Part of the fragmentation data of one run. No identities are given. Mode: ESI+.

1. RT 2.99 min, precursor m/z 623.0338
- 540.0056|999
- 623.0327|904
- 477.9886|406
- 558.0150|339
- 393.9700|251
- 475.9938|228
- 455.9891|189
- 413.9730|169
- 331.9511|152
- 415.9728|137

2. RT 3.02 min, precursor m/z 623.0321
- 540.0054|999
- 623.0323|856
- 477.9900|377
- 558.0162|330
- 393.9684|241
- 455.9853|220
- 475.9936|220
- 415.9714|150
- 541.0125|149
- 413.9759|139

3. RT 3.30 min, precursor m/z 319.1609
- 241.0955|999
- 226.0732|393
- 256.0925|255
- 255.1137|231
- 213.1022|222
- 283.1091|203
- 240.0895|189
- 242.0972|184
- 150.0900|163
- 229.0954|156

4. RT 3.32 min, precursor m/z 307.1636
- 164.0709|999
- 136.0756|628
- 138.0898|594
- 165.0773|108
- 152.0691|94
- 137.0793|71
- 153.0389|71
- 241.1025|67
- 166.0886|59
- 126.0900|48

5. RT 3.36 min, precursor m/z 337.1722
- 164.0708|999
- 136.0754|395
- 182.0828|181
- 165.0742|108
- 124.0746|62
- 183.0869|24
- 106.0661|21
- 137.0786|19
- 125.0816|19
- 181.0977|18

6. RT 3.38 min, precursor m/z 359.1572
- 204.0623|999
- 359.1560|707
- 238.1287|289
- 206.0445|247
- 327.1253|122
- 205.0640|92
- 221.0648|91
- 207.1152|80
- 209.1243|80
- 166.0894|77

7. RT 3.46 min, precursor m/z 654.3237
- 172.0719|999
- 170.0572|617
- 253.1975|409
- 447.2404|374
- 271.2039|149
- 478.2918|136
- 460.2829|119
- 173.0563|98
- 449.2313|84
- 215.0905|84

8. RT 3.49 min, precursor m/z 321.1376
- 258.1112|999
- 257.1287|929
- 229.1332|327
- 304.1183|275
- 230.1138|246
- 164.0719|230
- 259.1172|211
- 285.1196|151
- 244.1084|112
- 216.1008|98

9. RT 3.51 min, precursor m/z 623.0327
- 540.0068|999
- 623.0320|768
- 477.9911|392
- 558.0174|323
- 475.9932|226
- 393.9694|223
- 455.9876|212
- 413.9755|161
- 415.9707|136
- 541.0048|112

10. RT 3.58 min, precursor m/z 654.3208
- 170.0560|999
- 172.0720|973
- 476.2698|267
- 458.2631|243
- 652.3137|184
- 173.0733|160
- 182.0848|147
- 269.1941|126
- 440.2493|120
- 253.1959|113

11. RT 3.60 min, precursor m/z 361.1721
- 204.0642|999
- 361.1695|434
- 148.0709|130
- 205.0656|117
- 222.0784|79
- 273.1093|67
- 199.1338|63
- 147.0731|59
- 164.0775|58
- 238.1322|56

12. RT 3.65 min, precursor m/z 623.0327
- 540.0071|999
- 623.0317|996
- 477.9888|414
- 558.0161|387
- 393.9666|252
- 475.9932|247
- 455.9902|241
- 413.9773|172
- 541.0123|158
- 415.9710|157

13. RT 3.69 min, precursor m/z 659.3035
- 341.1456|999
- 342.1529|170
- 217.0707|101
- 342.1274|85
- 301.1151|72
- 343.1275|55
- 325.1326|40
- 203.1123|33
- 327.1459|33
- 291.1135|32

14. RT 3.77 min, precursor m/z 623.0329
- 540.0061|999
- 623.0323|960
- 477.9886|372
- 558.0157|313
- 475.9928|224
- 393.9706|215
- 455.9861|182
- 413.9764|134
- 415.9722|128
- 541.0102|108

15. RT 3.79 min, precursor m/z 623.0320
- 540.0060|999
- 623.0316|989
- 477.9909|402
- 558.0168|359
- 475.9933|237
- 393.9701|225
- 455.9879|194
- 415.9705|149
- 413.9749|143
- 541.0096|125

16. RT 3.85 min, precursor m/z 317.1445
- 229.1335|999
- 257.1284|539
- 271.1471|191
- 230.1344|131
- 148.0775|115
- 315.1357|110
- 258.1312|106
- 166.0894|87
- 194.0849|84
- 230.1160|82

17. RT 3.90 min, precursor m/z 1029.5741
- 496.2712|999
- 514.2812|565
- 478.2608|540
- 497.2745|291
- 460.2506|251
- 479.2643|167
- 515.2851|165
- 335.2354|148
- 498.2743|106
- 462.2629|101

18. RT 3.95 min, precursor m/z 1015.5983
- 462.2661|999
- 480.2765|383
- 463.2692|316
- 498.2865|217
- 337.2526|173
- 464.2710|121
- 481.2799|110
- 516.2980|67
- 499.2911|65
- 338.2569|42

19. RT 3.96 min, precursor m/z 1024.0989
- 498.2867|999
- 462.2669|981
- 480.2766|888
- 516.2964|624
- 499.2914|282
- 463.2688|280
- 481.2801|272
- 517.3035|216
- 1015.6003|113
- 482.2796|99

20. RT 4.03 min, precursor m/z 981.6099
- 462.2657|999
- 412.2827|516
- 480.2760|374
- 430.2930|351
- 463.2688|299
- 337.2512|238
- 498.2861|197
- 413.2870|160
- 466.3141|125
- 481.2804|113

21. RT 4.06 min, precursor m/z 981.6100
- 462.2654|999
- 412.2839|461
- 480.2742|338
- 463.2691|313
- 430.2934|305
- 337.2510|282
- 498.2844|148
- 413.2870|144
- 466.3142|111
- 464.2661|111

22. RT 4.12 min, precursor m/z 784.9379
- 538.2792|999
- 462.2663|944
- 480.2747|381
- 539.2833|288
- 463.2695|262
- 520.2664|209
- 498.2876|205
- 337.2482|156
- 481.2809|138
- 502.2586|104

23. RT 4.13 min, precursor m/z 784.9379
- 538.2805|999
- 462.2652|827
- 480.2771|373
- 539.2831|266
- 463.2686|246
- 520.2692|230
- 498.2882|171
- 337.2517|171
- 481.2757|107
- 464.2672|97

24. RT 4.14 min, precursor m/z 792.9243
- 462.2630|999
- 463.2707|332
- 480.2753|287
- 498.2932|209
- 337.2496|192
- 538.2786|170
- 500.2123|138
- 464.2682|105
- 481.2793|98
- 338.2535|79

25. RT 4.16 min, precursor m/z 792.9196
- 462.2650|999
- 480.2733|335
- 463.2684|310
- 337.2511|201
- 498.2906|160
- 538.2721|139
- 481.2821|98
- 464.2618|88
- 554.2383|84
- 500.2196|67

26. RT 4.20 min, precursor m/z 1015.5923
- 462.2662|999
- 480.2779|404
- 463.2676|306
- 498.2855|212
- 337.2519|199
- 464.2742|169
- 481.2836|114
- 516.2999|89
- 482.2821|60
- 538.2775|58

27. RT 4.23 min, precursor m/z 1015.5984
- 462.2658|999
- 480.2789|424
- 463.2693|293
- 464.2779|209
- 498.2863|206
- 337.2476|163
- 481.2766|129
- 516.2991|75
- 499.2948|70
- 538.2790|54

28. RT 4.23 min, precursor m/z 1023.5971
- 462.2687|999
- 498.2849|932
- 480.2779|874
- 516.2976|663
- 499.2873|291
- 481.2794|282
- 463.2687|207
- 517.2969|187
- 464.2654|184
- 482.2802|130

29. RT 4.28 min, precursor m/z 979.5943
- 462.2655|999
- 480.2759|407
- 463.2702|285
- 446.2882|262
- 498.2863|217
- 464.2938|199
- 337.2509|154
- 481.2785|122
- 428.2781|109
- 447.2918|82

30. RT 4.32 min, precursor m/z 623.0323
- 540.0057|999
- 623.0298|897
- 477.9896|411
- 558.0168|351
- 475.9925|247
- 393.9713|244
- 455.9867|218
- 413.9750|149
- 415.9692|148
- 621.3320|146

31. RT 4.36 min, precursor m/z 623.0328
- 623.0312|999
- 540.0056|920
- 477.9892|383
- 558.0179|338
- 475.9929|219
- 393.9670|218
- 455.9856|204
- 415.9740|146
- 413.9759|136
- 541.0097|123

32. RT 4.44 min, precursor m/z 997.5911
- 464.2813|999
- 465.2848|260
- 482.2912|154
- 466.2829|54
- 483.2951|39
- 500.3016|35
- 339.2667|22
- 201.1639|11
- 208.0641|11

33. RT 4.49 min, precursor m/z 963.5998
- 464.2849|999
- 428.2774|757
- 410.2677|467
- 335.2352|347
- 465.2880|298
- 446.2882|289
- 429.2802|220
- 411.2700|152
- 336.2390|103
- 482.2929|93

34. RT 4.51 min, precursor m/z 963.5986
- 464.2841|999
- 428.2768|714
- 410.2672|487
- 335.2352|322
- 465.2877|276
- 446.2896|269
- 429.2810|200
- 411.2710|127
- 482.2916|96
- 447.2901|80

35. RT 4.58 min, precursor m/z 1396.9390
- 466.3143|999
- 931.6269|509
- 448.3037|295
- 932.6301|292
- 430.2932|291
- 467.3177|283
- 412.2827|134
- 933.6337|93
- 431.2969|83
- 449.3068|80

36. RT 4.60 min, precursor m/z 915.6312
- 412.2826|999
- 430.2931|516
- 413.2860|276
- 337.2506|231
- 448.3036|147
- 431.2966|147
- 466.3147|126
- 338.2537|63
- 414.2917|62
- 319.2409|53

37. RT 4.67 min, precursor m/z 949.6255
- 464.2809|999
- 465.2843|301
- 412.2828|211
- 430.2941|172
- 466.3071|143
- 482.2935|132
- 488.2975|80
- 448.3037|77
- 413.2864|68
- 500.3021|62

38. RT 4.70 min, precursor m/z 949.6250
- 464.2818|999
- 465.2853|291
- 412.2836|181
- 430.2946|131
- 482.2896|130
- 466.3003|125
- 500.3015|74
- 488.2954|73
- 448.3062|59
- 339.2674|52

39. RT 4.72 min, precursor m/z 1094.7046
- 412.2841|999
- 430.2953|809
- 466.3170|555
- 413.2837|350
- 399.3261|309
- 448.3036|306
- 381.3142|264
- 431.2962|262
- 417.3369|200
- 337.2521|145

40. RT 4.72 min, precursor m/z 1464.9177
- 965.6164|999
- 466.3156|704
- 500.3029|584
- 966.6187|545
- 999.6031|314
- 967.6223|235
- 467.3177|213
- 1000.6078|173
- 482.2910|167
- 501.3044|147

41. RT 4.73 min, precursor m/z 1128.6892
- 464.2829|999
- 399.3236|577
- 381.3121|456
- 500.3062|372
- 417.3370|323
- 465.2863|295
- 482.2938|251
- 400.3258|141
- 575.3578|123
- 483.2942|108

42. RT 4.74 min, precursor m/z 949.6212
- 464.2809|999
- 465.2845|305
- 482.2926|129
- 412.2812|126
- 466.2870|120
- 414.2971|103
- 430.2932|95
- 500.3045|84
- 339.2673|71
- 488.2983|44

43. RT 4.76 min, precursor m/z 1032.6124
- 464.2808|999
- 465.2858|296
- 500.3033|239
- 482.2894|222
- 466.2839|87
- 501.3078|85
- 483.2946|74
- 339.2653|26
- 412.2849|25
- 965.5128|24

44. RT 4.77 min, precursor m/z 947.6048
- 464.2813|999
- 465.2838|261
- 482.2914|114
- 414.2977|111
- 466.2829|91
- 500.3030|79
- 430.2948|77
- 412.2833|77
- 339.2657|55
- 448.3061|37

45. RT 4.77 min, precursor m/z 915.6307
- 412.2824|999
- 430.2930|493
- 413.2867|301
- 337.2501|245
- 414.2967|239
- 431.2989|159
- 448.3045|149
- 466.3139|133
- 432.3073|86
- 338.2535|72

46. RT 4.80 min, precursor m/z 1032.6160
- 464.2813|999
- 465.2847|296
- 500.3018|293
- 482.2912|258
- 466.2831|90
- 483.2964|70
- 501.3086|66
- 412.2823|42
- 399.3241|38
- 417.3341|25

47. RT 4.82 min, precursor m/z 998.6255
- 412.2838|999
- 430.2934|792
- 466.3145|425
- 448.3037|350
- 413.2879|282
- 431.2980|237
- 464.2802|188
- 337.2506|181
- 467.3191|120
- 449.3085|101

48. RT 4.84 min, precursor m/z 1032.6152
- 464.2812|999
- 465.2857|300
- 482.2900|228
- 500.3001|183
- 466.2822|94
- 501.3062|70
- 479.2798|64
- 399.3215|62
- 483.2951|62
- 497.2931|51

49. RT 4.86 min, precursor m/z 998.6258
- 412.2843|999
- 430.2949|755
- 466.3146|380
- 448.3043|309
- 413.2855|294
- 431.2978|198
- 337.2520|192
- 475.3409|135
- 399.3256|124
- 479.2788|117

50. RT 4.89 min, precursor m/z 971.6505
- 399.3248|999
- 479.2798|971
- 497.2913|805
- 417.3341|550
- 403.3180|443
- 385.3076|401
- 400.3287|306
- 480.2859|305
- 381.3127|261
- 498.2938|248

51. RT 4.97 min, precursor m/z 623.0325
- 540.0057|999
- 623.0304|920
- 477.9887|414
- 558.0182|343
- 475.9910|274
- 393.9691|212
- 455.9896|200
- 413.9742|169
- 415.9729|158
- 351.9614|111

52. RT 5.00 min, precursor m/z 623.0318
- 623.0338|999
- 540.0060|981
- 477.9861|359
- 558.0153|311
- 475.9928|277
- 393.9691|235
- 455.9869|193
- 413.9789|172
- 415.9754|131
- 331.9495|107

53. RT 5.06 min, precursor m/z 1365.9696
- 432.3086|999
- 450.3190|810
- 414.2981|537
- 433.3121|278
- 451.3225|226
- 899.6354|208
- 415.3019|158
- 900.6392|129
- 472.3017|123
- 916.6494|72

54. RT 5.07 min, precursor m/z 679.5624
- 414.2980|999
- 230.2469|838
- 415.3011|343
- 339.2674|215
- 432.3106|158
- 381.3124|122
- 231.2500|117
- 413.3028|117
- 321.2549|92
- 201.1631|88

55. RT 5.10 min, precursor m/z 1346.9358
- 450.3188|999
- 432.3084|357
- 414.2976|332
- 451.3220|244
- 899.6355|138
- 433.3122|87
- 448.3047|82
- 415.3010|80
- 900.6393|69
- 430.2932|54

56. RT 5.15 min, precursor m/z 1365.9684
- 450.3195|999
- 432.3093|389
- 414.2988|326
- 451.3231|279
- 433.3135|107
- 415.3018|82
- 899.6375|79
- 916.6530|60
- 452.3246|45
- 900.6409|44

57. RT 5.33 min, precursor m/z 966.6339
- 414.2993|999
- 466.2990|320
- 432.3122|283
- 415.3030|270
- 482.2907|220
- 450.3167|99
- 433.3057|96
- 467.2987|90
- 464.2855|88
- 481.2999|87

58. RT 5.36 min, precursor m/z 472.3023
- 472.2979|999
- 470.2880|95
- 455.2994|47
- 454.2989|44
- 469.2940|41
- 253.2017|40
- 399.3224|38
- 381.3131|31
- 185.1269|28
- 416.3168|28

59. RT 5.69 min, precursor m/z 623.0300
- 623.0316|999
- 540.0067|977
- 477.9885|455
- 558.0168|431
- 475.9918|269
- 393.9695|235
- 455.9877|220
- 331.9520|165
- 413.9779|159
- 415.9682|144

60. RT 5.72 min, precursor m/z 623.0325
- 540.0054|999
- 623.0323|830
- 477.9879|332
- 558.0184|292
- 475.9948|232
- 393.9703|214
- 455.9875|175
- 413.9734|127
- 415.9733|121
- 331.9542|114

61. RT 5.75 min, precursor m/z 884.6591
- 416.3133|999
- 417.3167|291
- 414.3004|158
- 341.2832|138
- 395.2929|133
- 413.3029|129
- 397.3070|107
- 415.3100|91
- 434.3234|88
- 323.2731|81

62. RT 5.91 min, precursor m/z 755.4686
- 389.2259|999
- 391.2448|457
- 184.0729|333
- 390.2308|273
- 387.2099|120
- 225.1103|119
- 205.0825|104
- 183.0631|102
- 392.2486|102
- 415.2414|55

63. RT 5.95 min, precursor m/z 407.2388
- 147.0418|999
- 317.1297|435
- 217.1185|323
- 289.1394|295
- 319.1467|247
- 205.1164|214
- 219.1389|161
- 249.1017|150
- 145.1039|140
- 261.1460|126

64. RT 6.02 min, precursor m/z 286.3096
- 286.3107|999
- 268.3030|343
- 190.9564|101
- 268.2428|75
- 269.3223|67
- 163.0308|65
- 206.8873|63
- 168.0348|62
- 188.9284|61
- 213.9581|60

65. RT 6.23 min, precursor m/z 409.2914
- 409.2872|999
- 195.0953|178
- 376.3571|167
- 263.1260|162
- 295.2735|145
- 289.0893|113
- 365.1675|110
- 221.1125|102
- 107.0890|100
- 351.1838|98

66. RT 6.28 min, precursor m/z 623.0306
- 623.0344|999
- 540.0032|947
- 477.9865|420
- 558.0143|347
- 393.9666|214
- 475.9902|208
- 415.9702|157
- 455.9864|147
- 331.9528|144
- 413.9743|120

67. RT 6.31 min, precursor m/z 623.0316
- 540.0049|999
- 623.0336|999
- 477.9903|488
- 558.0161|463
- 393.9687|304
- 455.9852|255
- 475.9946|233
- 415.9691|196
- 351.9591|143
- 331.9505|137

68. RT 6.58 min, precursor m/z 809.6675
- 369.3130|999
- 351.3017|726
- 184.0732|415
- 370.3178|312
- 352.3039|185
- 113.0970|93
- 201.1642|79
- 215.1790|73
- 175.1478|65
- 189.1619|63

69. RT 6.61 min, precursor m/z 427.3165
- 427.3146|999
- 264.2646|158
- 199.1464|104
- 369.2169|97
- 147.1159|81
- 333.2515|80
- 153.0527|75
- 378.3415|72
- 223.1477|69
- 133.0724|65

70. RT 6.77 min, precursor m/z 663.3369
- 663.3347|999
- 543.3841|53
- 544.3898|17
- 353.2107|13
- 367.1864|12
- 543.2862|11
- 381.2397|10
- 184.0779|10
- 583.3719|9
- 329.2011|9

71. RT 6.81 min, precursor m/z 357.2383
- 357.2388|999
- 326.2416|177
- 298.2494|137
- 133.1005|129
- 206.1165|118
- 355.2717|102
- 131.0825|96
- 135.0590|95
- 187.1282|88
- 119.0891|82

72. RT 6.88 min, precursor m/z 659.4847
- 333.2379|999
- 261.1451|710
- 349.2332|279
- 334.2415|211
- 331.2224|120
- 262.1496|97
- 350.2358|53
- 332.2302|52
- 209.1148|47
- 233.1506|40

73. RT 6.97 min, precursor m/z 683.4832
- 357.2372|999
- 261.1457|371
- 331.2211|327
- 349.2342|251
- 355.2236|216
- 358.2401|213
- 209.1161|129
- 335.2539|114
- 262.1473|89
- 359.2505|76

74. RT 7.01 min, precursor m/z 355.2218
- 184.0731|999
- 175.1382|755
- 168.0939|744
- 105.0771|726
- 184.0440|691
- 235.1275|628
- 171.0796|604
- 183.1154|604
- 146.0968|587
- 149.0654|558

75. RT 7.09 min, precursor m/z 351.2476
- 235.1280|999
- 184.0740|134
- 263.1613|103
- 236.1310|91
- 264.2675|43
- 261.1396|22
- 265.2613|22
- 349.2158|19
- 307.1341|17
- 327.1634|17

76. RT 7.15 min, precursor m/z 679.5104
- 351.2483|999
- 221.1138|874
- 235.1302|477
- 177.1249|242
- 352.2512|203
- 249.1467|135
- 333.2377|114
- 222.1194|100
- 195.0996|86
- 209.1137|72

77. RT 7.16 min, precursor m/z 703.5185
- 184.0733|999
- 373.2091|396
- 374.2138|101
- 221.1150|100
- 247.1297|65
- 351.2500|56
- 185.0769|55
- 287.1596|46
- 375.2502|45
- 235.1303|27

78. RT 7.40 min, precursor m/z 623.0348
- 623.0325|999
- 540.0031|964
- 477.9889|389
- 558.0165|297
- 475.9927|228
- 393.9713|207
- 331.9511|172
- 415.9716|146
- 541.0033|146
- 455.9886|142

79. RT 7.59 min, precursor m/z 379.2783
- 249.1453|999
- 250.1507|296
- 355.1917|202
- 263.1626|157
- 335.1658|94
- 277.1766|88
- 156.0415|74
- 203.0191|73
- 189.0001|72
- 187.0196|70

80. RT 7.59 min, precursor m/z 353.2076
- 312.2890|999
- 280.2621|527
- 142.1617|190
- 313.2907|178
- 154.1210|126
- 186.1469|85
- 245.2220|68
- 137.0983|54
- 109.1016|54
- 95.0888|52

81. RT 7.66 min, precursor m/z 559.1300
- 559.1296|999
- 225.0456|17
- 223.0629|15
- 357.0681|15
- 227.0513|13
- 224.0633|13
- 226.0500|13
- 299.0633|12
- 439.3360|11
- 300.0659|11

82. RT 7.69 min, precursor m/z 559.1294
- 559.1302|999
- 287.0087|18
- 301.0542|17
- 223.0659|16
- 357.0605|16
- 285.0110|15
- 225.0499|14
- 299.0605|13
- 227.0489|12
- 356.0686|12

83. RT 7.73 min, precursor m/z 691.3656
- 691.3641|999
- 184.0722|212
- 571.4106|56
- 327.2293|21
- 125.0033|19
- 209.1198|19
- 361.2810|17
- 264.2701|16
- 278.1373|15
- 572.3971|14

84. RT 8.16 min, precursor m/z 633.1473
- 633.1488|999
- 357.0643|14
- 223.0652|12
- 358.0711|9
- 301.0508|9
- 356.0702|7
- 287.0043|6
- 300.0640|6
- 355.0779|5
- 299.0616|5

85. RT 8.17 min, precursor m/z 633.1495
- 633.1489|999
- 357.0671|17
- 301.0598|12
- 355.0655|10
- 299.0577|10
- 223.0660|9
- 358.0488|7
- 225.0548|7
- 356.0703|7
- 300.0564|6

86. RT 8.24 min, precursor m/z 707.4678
- 261.1434|999
- 184.0712|839
- 209.1146|627
- 281.1328|207
- 528.4731|174
- 327.1376|141
- 262.1504|140
- 293.1432|121
- 195.0987|115
- 652.4493|112

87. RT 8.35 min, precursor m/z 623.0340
- 540.0059|999
- 623.0318|970
- 477.9883|374
- 558.0205|307
- 393.9700|254
- 455.9890|229
- 475.9940|196
- 415.9704|159
- 331.9524|136
- 413.9709|134

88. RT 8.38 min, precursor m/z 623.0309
- 623.0337|999
- 540.0059|961
- 477.9900|363
- 558.0164|280
- 475.9958|209
- 393.9698|205
- 455.9845|191
- 415.9729|155
- 413.9759|131
- 541.0051|113

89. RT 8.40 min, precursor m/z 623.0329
- 540.0049|999
- 623.0308|914
- 477.9899|367
- 558.0173|315
- 455.9857|221
- 475.9943|199
- 393.9704|176
- 413.9757|143
- 415.9731|125
- 541.0033|120

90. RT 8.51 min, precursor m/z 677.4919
- 221.1154|999
- 295.1496|926
- 209.1127|652
- 184.0729|647
- 235.1292|612
- 365.2299|464
- 333.2376|329
- 265.1473|286
- 261.1518|241
- 366.2265|188

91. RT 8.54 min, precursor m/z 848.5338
- 146.9821|999
- 780.5390|622
- 782.5748|416
- 781.5581|394
- 721.4764|389
- 597.4804|341
- 184.0735|290
- 723.5052|219
- 722.4681|177
- 599.5061|161

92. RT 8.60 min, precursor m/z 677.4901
- 209.1180|999
- 295.1526|800
- 235.1274|604
- 184.0726|461
- 221.1120|444
- 200.9485|308
- 333.2317|207
- 265.1321|194
- 261.1477|183
- 184.0358|142

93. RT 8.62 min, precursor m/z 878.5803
- 146.9804|999
- 810.5927|492
- 808.5829|417
- 627.5342|357
- 811.5917|350
- 751.5284|272
- 625.5135|225
- 809.5807|219
- 305.9813|204
- 750.5060|146

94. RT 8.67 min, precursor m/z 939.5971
- 939.6072|999
- 810.6006|234
- 146.9848|174
- 806.5101|156
- 806.5760|136
- 625.5142|126
- 808.5738|118
- 751.5134|114
- 627.5205|111
- 623.5283|111

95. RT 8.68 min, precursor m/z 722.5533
- 722.5590|999
- 184.0729|833
- 542.4843|579
- 666.4764|289
- 719.4011|188
- 146.9822|157
- 667.4895|141
- 185.0722|110
- 720.3822|106
- 543.4795|100

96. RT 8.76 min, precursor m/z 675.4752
- 261.1439|999
- 281.1333|486
- 221.1130|381
- 184.0716|316
- 209.1132|306
- 235.1277|266
- 293.1348|222
- 349.2357|217
- 264.1314|177
- 200.9534|160

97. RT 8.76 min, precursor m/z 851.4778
- 851.4709|999
- 146.9832|723
- 666.4847|357
- 781.5587|267
- 723.4926|215
- 725.5566|208
- 184.0751|191
- 597.4892|189
- 721.4857|185
- 542.4853|183

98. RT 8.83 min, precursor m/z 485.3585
- 485.3581|999
- 218.0891|53
- 470.2847|52
- 227.0388|48
- 283.2526|41

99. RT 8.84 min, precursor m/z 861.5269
- 666.4860|999
- 542.4938|771
- 725.5533|748
- 667.4882|421
- 146.9784|410
- 726.5660|343
- 543.4843|175
- 727.5508|118
- 625.5129|115
- 667.4051|110

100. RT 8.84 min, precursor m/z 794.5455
- 184.0724|999
- 666.4741|628
- 542.4872|475
- 725.5539|360
- 146.9812|314
- 667.4874|186
- 185.0734|178
- 726.5546|178
- 543.4919|123
- 186.0774|107

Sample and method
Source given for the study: animalia
Acquired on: maXis
Preparation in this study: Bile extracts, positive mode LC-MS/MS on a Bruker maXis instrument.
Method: positive mode LC-MS/MS, maXis
Material: bile
Data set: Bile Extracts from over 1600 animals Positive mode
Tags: Bile Acids, Animals, Bile Salts
Accession: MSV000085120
